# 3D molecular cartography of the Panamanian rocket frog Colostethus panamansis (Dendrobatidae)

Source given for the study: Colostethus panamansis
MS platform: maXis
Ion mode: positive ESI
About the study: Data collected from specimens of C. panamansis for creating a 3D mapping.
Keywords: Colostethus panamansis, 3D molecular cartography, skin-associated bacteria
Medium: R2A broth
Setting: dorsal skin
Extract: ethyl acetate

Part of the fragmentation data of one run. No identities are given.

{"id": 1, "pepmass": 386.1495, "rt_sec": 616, "peaks": [[207.0881,42],[208.0912,47],[294.1526,53],[295.1603,45],[296.1676,41],[298.1779,43],[309.1630,49],[322.1513,74],[323.1524,62],[324.1660,999],[325.1666,162],[350.1498,649],[351.1543,180],[368.1580,46]]}

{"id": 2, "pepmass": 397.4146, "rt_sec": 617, "peaks": [[350.3986,999],[351.4008,230],[352.4051,41],[379.4341,192],[380.4189,134],[381.4201,40]]}

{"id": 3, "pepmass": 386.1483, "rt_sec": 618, "peaks": [[137.0408,44],[207.0913,54],[207.1882,62],[294.1504,87],[295.1537,104],[308.1432,50],[322.1483,51],[324.1665,999],[325.1722,177],[350.1494,570],[351.1489,117]]}

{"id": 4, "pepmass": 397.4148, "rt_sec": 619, "peaks": [[350.3990,999],[351.4028,170],[352.4033,46],[379.4300,211],[380.4199,146]]}

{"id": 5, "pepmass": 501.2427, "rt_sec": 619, "peaks": [[129.1240,373],[192.0580,136],[218.0800,444],[236.0947,584],[249.1630,154],[251.1474,232],[253.1240,999],[254.1276,194],[275.1758,133],[296.1753,111],[321.1917,144],[351.2603,181],[363.2206,134],[381.2356,481]]}

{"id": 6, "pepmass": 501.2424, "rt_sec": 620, "peaks": [[121.0511,135],[129.1233,392],[218.0798,364],[220.1388,104],[234.1139,124],[235.1112,125],[236.0986,263],[249.1607,140],[251.1398,251],[253.1217,999],[254.1169,161],[301.1586,109],[363.2263,108],[381.2392,225]]}

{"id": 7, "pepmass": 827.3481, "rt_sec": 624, "peaks": [[289.1535,208],[305.1497,177],[425.1860,999],[426.1897,206]]}

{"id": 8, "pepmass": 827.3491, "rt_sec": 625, "peaks": [[289.1415,214],[305.1374,195],[425.1697,999],[426.1728,195]]}

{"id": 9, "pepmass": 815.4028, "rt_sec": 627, "peaks": [[195.0837,92],[281.1179,129],[367.1680,202],[368.1697,61],[385.1826,89],[425.1783,261],[453.2110,450],[471.2192,154],[539.2623,153],[557.2599,92],[625.3107,151],[643.2922,94],[643.3331,106],[815.4011,999]]}

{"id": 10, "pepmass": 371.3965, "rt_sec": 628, "peaks": [[131.0719,61],[162.1081,60],[202.0938,127],[282.1341,81],[324.3189,129],[324.3596,999],[325.1024,73],[325.1363,478],[325.3585,289],[326.1413,120],[336.3654,66],[353.3921,149],[354.3797,148],[369.1252,94]]}

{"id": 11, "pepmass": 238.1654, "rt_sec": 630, "peaks": [[109.0762,61],[136.1239,159],[148.0885,81],[178.1378,999],[179.1409,137],[194.0991,59],[238.1650,122]]}

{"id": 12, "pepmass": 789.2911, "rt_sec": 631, "peaks": [[289.1418,500],[290.1425,95],[305.1349,78],[387.1150,144],[425.1039,58],[425.1689,999],[426.1704,210]]}

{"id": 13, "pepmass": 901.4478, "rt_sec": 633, "peaks": [[281.1231,54],[352.3881,117],[367.1646,77],[381.4147,218],[382.4207,73],[399.4304,155],[501.2411,60],[539.2647,62],[540.2686,65],[557.2662,59],[625.3073,64],[643.3071,51],[729.3671,63],[901.4426,999]]}

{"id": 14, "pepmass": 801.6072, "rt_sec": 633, "peaks": [[352.3868,384],[353.3904,77],[381.4160,999],[382.4142,223],[383.4067,54],[399.4296,973],[400.4331,204],[407.4400,40],[425.4552,47]]}

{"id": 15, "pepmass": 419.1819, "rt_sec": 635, "peaks": [[129.1088,58],[130.0998,260],[137.0356,999],[138.0394,77],[147.1238,314],[163.1368,65],[198.1476,66],[220.1146,307],[263.2677,60],[283.1546,579],[336.2571,84],[381.3279,77],[416.3242,766],[417.3258,347]]}

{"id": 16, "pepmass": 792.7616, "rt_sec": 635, "peaks": [[224.2029,63],[352.3885,339],[353.3912,120],[376.3300,214],[377.3350,54],[381.4176,956],[382.4191,302],[383.4116,67],[394.3408,640],[395.3396,96],[399.4300,999],[400.4335,247],[407.4404,51],[416.3282,115]]}

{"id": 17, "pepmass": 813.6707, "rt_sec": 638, "peaks": [[352.3902,448],[353.3922,98],[381.4184,999],[382.4188,259],[399.4306,926],[400.4332,265]]}

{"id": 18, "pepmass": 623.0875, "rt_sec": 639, "peaks": [[287.9749,52],[331.9849,92],[351.9935,87],[394.0057,184],[414.0113,135],[416.0089,129],[456.0281,170],[476.0343,173],[478.0316,345],[540.0530,936],[541.0559,113],[558.0696,289],[559.0715,51],[623.0872,999]]}

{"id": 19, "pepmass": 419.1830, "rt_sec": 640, "peaks": [[128.0780,86],[130.0976,193],[137.0348,999],[138.0345,100],[147.1254,505],[149.0731,67],[208.1753,107],[220.1154,133],[221.1194,100],[283.1544,625],[293.7384,68],[381.3251,73],[416.3224,254],[417.3206,166]]}

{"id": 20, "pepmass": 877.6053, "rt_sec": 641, "peaks": [[231.1546,122],[276.2560,195],[296.1859,162],[314.2001,124],[341.2121,126],[359.2249,144],[364.2825,214],[771.5741,246],[772.5645,186],[789.5833,417],[790.5775,157],[859.5964,260],[860.5895,217],[877.6066,999]]}

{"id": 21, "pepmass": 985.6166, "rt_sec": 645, "peaks": [[833.5998,89],[834.5945,40],[877.6208,222],[878.6249,85],[879.6354,28],[897.5911,161],[898.6014,80],[899.5963,33],[921.6166,120],[922.6241,69],[941.6245,215],[942.6320,136],[943.6319,47],[985.6179,999]]}

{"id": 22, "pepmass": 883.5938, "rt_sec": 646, "peaks": [[751.5434,24],[795.5694,379],[796.5726,206],[797.5712,43],[839.5994,534],[840.6021,253],[841.6047,56],[883.5929,999]]}

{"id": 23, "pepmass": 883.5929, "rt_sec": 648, "peaks": [[795.5688,452],[796.5723,217],[797.5752,53],[839.5995,510],[840.6017,265],[841.6058,80],[883.5933,999]]}

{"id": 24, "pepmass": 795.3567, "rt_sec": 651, "peaks": [[289.1407,363],[290.1449,50],[409.1748,999],[410.1769,212]]}

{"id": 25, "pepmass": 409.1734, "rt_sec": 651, "peaks": [[143.0226,42],[151.0978,41],[169.1098,118],[243.1315,44],[244.1167,284],[289.1414,999],[290.1457,142],[409.1703,177]]}

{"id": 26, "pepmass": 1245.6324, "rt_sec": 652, "peaks": [[242.1257,76],[327.1754,89],[387.1986,151],[409.1731,578],[410.1793,179],[411.1782,76],[445.1023,84],[553.0904,87],[840.3419,76],[844.3156,79],[857.4107,73],[860.2804,92],[911.9804,72],[1245.6289,999]]}

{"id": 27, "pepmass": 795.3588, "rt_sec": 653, "peaks": [[289.1413,407],[290.1442,62],[409.1745,999],[410.1771,209]]}

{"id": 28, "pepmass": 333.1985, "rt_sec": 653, "peaks": [[105.0422,48],[108.0681,47],[119.0945,42],[131.0966,40],[149.0789,130],[161.1478,46],[169.0369,43],[182.1096,41],[221.1213,41],[225.0761,69],[243.0760,52],[245.1738,999],[246.1770,192],[314.2112,41]]}

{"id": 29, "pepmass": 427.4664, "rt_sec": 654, "peaks": [[378.4071,63],[380.4197,999],[381.4248,330],[409.4515,139],[410.4396,104]]}

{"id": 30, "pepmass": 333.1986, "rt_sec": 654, "peaks": [[99.0447,45],[105.0800,40],[123.0530,45],[131.0986,47],[143.0361,41],[154.0617,45],[201.1397,63],[203.1199,94],[245.1719,999],[246.1803,164],[271.0793,41],[289.2049,52],[333.1979,77]]}

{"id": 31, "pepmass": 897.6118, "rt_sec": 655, "peaks": [[767.5548,24],[809.5856,378],[810.5945,154],[811.6002,39],[853.6152,493],[854.6196,215],[855.6133,55],[897.6109,999]]}

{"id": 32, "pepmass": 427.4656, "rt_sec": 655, "peaks": [[378.4064,60],[380.4234,999],[381.4250,302],[382.4296,50],[409.4490,169],[410.4355,125],[411.4405,60]]}

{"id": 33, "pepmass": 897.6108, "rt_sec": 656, "peaks": [[331.0750,22],[765.5508,23],[809.5876,393],[810.5901,202],[811.5948,49],[812.5988,20],[853.6187,456],[854.6172,209],[855.6189,78],[897.6094,999]]}

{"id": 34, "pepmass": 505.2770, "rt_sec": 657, "peaks": [[220.1149,114],[246.0227,70],[331.0830,999],[332.0866,175],[333.0771,114]]}

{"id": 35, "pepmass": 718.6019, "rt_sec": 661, "peaks": [[109.1109,78],[123.1256,59],[137.1500,60],[265.2753,66],[294.3021,69],[295.3117,50],[309.3365,59],[406.3411,62],[409.1829,60],[575.5565,582],[576.5649,265],[577.5698,999],[578.5712,387],[579.5781,66]]}

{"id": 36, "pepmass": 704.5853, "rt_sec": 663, "peaks": [[115.0841,53],[233.0305,41],[313.3040,66],[325.2990,87],[392.3609,61],[563.5501,999],[564.5523,263],[565.5635,116]]}

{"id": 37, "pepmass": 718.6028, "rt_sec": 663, "peaks": [[97.1092,54],[109.1125,88],[135.1255,60],[239.2558,94],[265.2755,63],[280.2950,56],[294.3041,50],[363.0461,54],[400.1694,51],[575.5532,624],[576.5676,234],[577.5715,999],[578.5698,332],[579.5732,166]]}

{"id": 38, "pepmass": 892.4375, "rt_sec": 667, "peaks": [[155.0851,502],[246.1963,77],[259.1389,123],[260.1378,79],[327.1731,119],[431.2366,75],[453.2288,86],[454.2152,84],[643.3181,92],[711.3460,101],[763.3732,97],[815.3903,81],[889.6171,107],[892.4443,999]]}

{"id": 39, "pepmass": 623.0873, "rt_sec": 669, "peaks": [[289.9677,70],[331.9840,119],[351.9919,71],[394.0089,202],[414.0127,174],[416.0065,115],[456.0281,214],[458.0255,65],[476.0367,211],[478.0306,344],[540.0537,940],[541.0580,99],[558.0637,314],[623.0872,999]]}

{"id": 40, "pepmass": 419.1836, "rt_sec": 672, "peaks": [[113.0858,85],[129.1147,65],[130.0989,64],[137.0361,999],[147.1267,228],[156.0923,72],[182.0408,71],[206.1366,65],[220.1167,504],[283.1557,477],[284.1567,71],[336.2587,68],[373.2285,73],[376.2215,79]]}

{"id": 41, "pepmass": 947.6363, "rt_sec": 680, "peaks": [[226.1381,230],[244.1528,124],[264.1564,105],[282.1698,130],[330.3071,172],[372.3215,97],[375.2129,126],[841.6037,165],[842.5952,137],[859.6056,225],[860.6143,134],[929.6208,153],[930.6310,182],[947.6324,999]]}

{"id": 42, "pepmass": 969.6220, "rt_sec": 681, "peaks": [[319.2386,17],[527.2448,15],[837.5662,20],[839.5280,16],[881.5947,266],[882.6060,187],[883.6030,82],[884.6171,19],[925.6257,326],[926.6284,291],[927.5605,16],[927.6276,80],[928.6498,27],[969.6183,999]]}

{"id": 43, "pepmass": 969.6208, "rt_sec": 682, "peaks": [[837.5523,20],[881.5964,357],[882.5981,223],[883.6111,64],[884.5984,26],[925.6231,405],[926.6339,200],[927.6296,60],[928.6314,21],[969.6210,999]]}

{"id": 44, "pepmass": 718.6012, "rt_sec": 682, "peaks": [[219.2285,41],[239.2515,42],[265.2756,66],[339.3200,54],[575.5604,296],[576.5549,140],[577.5692,999],[578.5721,412],[579.5873,77]]}

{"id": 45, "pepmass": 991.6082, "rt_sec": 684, "peaks": [[173.0824,54],[245.1252,51],[309.0960,65],[342.1177,47],[506.2917,50],[527.2697,53],[565.4965,54],[817.5660,48],[899.5875,47],[987.9282,43],[988.6288,103],[989.2447,51],[989.5765,49],[991.6058,999]]}

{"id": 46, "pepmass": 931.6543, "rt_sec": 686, "peaks": [[196.1155,117],[213.1434,134],[330.3097,167],[331.3061,134],[341.2067,116],[359.2294,121],[418.3318,213],[825.6174,414],[826.6259,199],[843.6408,144],[913.6509,221],[914.6365,264],[915.6522,135],[931.6565,999]]}

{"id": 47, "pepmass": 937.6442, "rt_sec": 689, "peaks": [[805.5936,20],[849.6201,345],[850.6215,211],[851.6296,50],[893.6490,487],[894.6536,285],[895.6566,86],[937.6450,999]]}

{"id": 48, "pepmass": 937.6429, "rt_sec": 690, "peaks": [[849.6218,312],[850.6227,127],[851.6223,57],[893.6512,457],[894.6533,243],[895.6540,72],[937.6431,999]]}

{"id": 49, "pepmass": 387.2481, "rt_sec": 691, "peaks": [[255.1935,47],[299.2241,999],[300.2284,194],[387.2494,135]]}

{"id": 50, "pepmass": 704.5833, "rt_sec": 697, "peaks": [[109.1110,73],[111.1278,42],[215.0030,47],[239.2575,54],[294.3108,66],[325.3055,64],[355.0999,44],[563.5534,999],[564.5544,427],[565.5607,186],[702.3871,43]]}

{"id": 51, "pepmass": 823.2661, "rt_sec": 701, "peaks": [[103.0836,91],[124.0942,75],[181.1186,64],[313.2305,59],[459.2854,56],[485.1223,71],[554.0572,999],[555.0574,178],[705.4081,62],[775.4866,105],[819.4579,117],[820.5020,122],[821.4890,66],[823.2560,90]]}

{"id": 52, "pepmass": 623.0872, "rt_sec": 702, "peaks": [[287.9747,88],[331.9842,125],[351.9911,117],[394.0062,261],[414.0131,130],[416.0091,117],[456.0323,209],[476.0338,212],[478.0327,442],[479.0238,70],[540.0535,999],[541.0555,123],[558.0661,332],[623.0870,975]]}

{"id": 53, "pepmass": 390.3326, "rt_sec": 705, "peaks": [[110.1159,53],[130.0761,54],[149.0378,100],[150.1051,61],[152.1621,47],[173.1508,48],[296.3585,51],[299.0864,61],[300.2295,80],[348.2353,49],[371.2282,50],[372.1294,51],[388.0928,48],[390.3358,999]]}

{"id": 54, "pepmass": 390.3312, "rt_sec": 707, "peaks": [[96.0567,737],[98.0875,377],[131.0775,394],[145.1208,394],[149.0329,781],[213.0762,459],[225.0589,999],[235.2595,553],[262.1511,437],[264.0669,394],[298.1312,403],[356.2119,442],[388.2384,446],[388.3276,437]]}

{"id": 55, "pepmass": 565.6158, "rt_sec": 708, "peaks": [[281.3182,198],[282.3037,969],[283.3023,261],[284.3083,65],[299.3312,198],[300.3337,147],[309.3535,132],[310.3345,999],[311.3362,206],[327.3666,173],[328.3707,69],[562.4467,85],[563.3613,50],[563.4512,94]]}

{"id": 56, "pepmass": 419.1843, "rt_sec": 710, "peaks": [[129.1141,97],[130.0965,393],[137.0363,999],[138.0354,87],[147.1245,327],[220.1127,321],[221.1198,107],[260.0942,83],[283.1543,742],[284.1596,198],[291.1980,141],[336.2555,136],[381.3198,242],[404.0843,220]]}

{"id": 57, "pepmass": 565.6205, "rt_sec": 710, "peaks": [[281.3146,84],[282.3042,999],[283.3116,118],[299.3311,175],[300.3353,86],[309.3522,142],[310.3388,839],[311.3456,226],[312.3341,49],[327.3695,133],[328.3685,73],[415.1820,63],[562.4339,55],[563.4308,78]]}

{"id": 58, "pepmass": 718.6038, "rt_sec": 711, "peaks": [[109.1117,60],[121.1094,63],[123.1275,63],[137.1436,56],[239.2536,73],[247.2589,57],[265.2750,88],[308.3239,71],[313.2979,50],[575.5534,426],[576.5579,228],[577.5704,999],[578.5748,392],[579.5844,116]]}

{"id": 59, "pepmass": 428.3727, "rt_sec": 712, "peaks": [[96.0972,811],[111.1250,760],[119.0976,999],[121.0406,573],[128.0804,573],[135.1273,690],[137.1462,573],[149.1431,654],[221.0625,619],[231.0553,568],[269.2112,568],[319.3242,664],[383.3519,817],[426.3592,624]]}

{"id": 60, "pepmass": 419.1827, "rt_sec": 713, "peaks": [[99.0573,76],[129.1127,107],[130.0954,229],[137.0347,999],[138.0435,135],[147.1251,271],[220.1179,340],[261.0940,112],[283.1522,359],[336.2541,144],[381.3129,183],[382.3230,136],[402.0918,79],[404.0799,100]]}
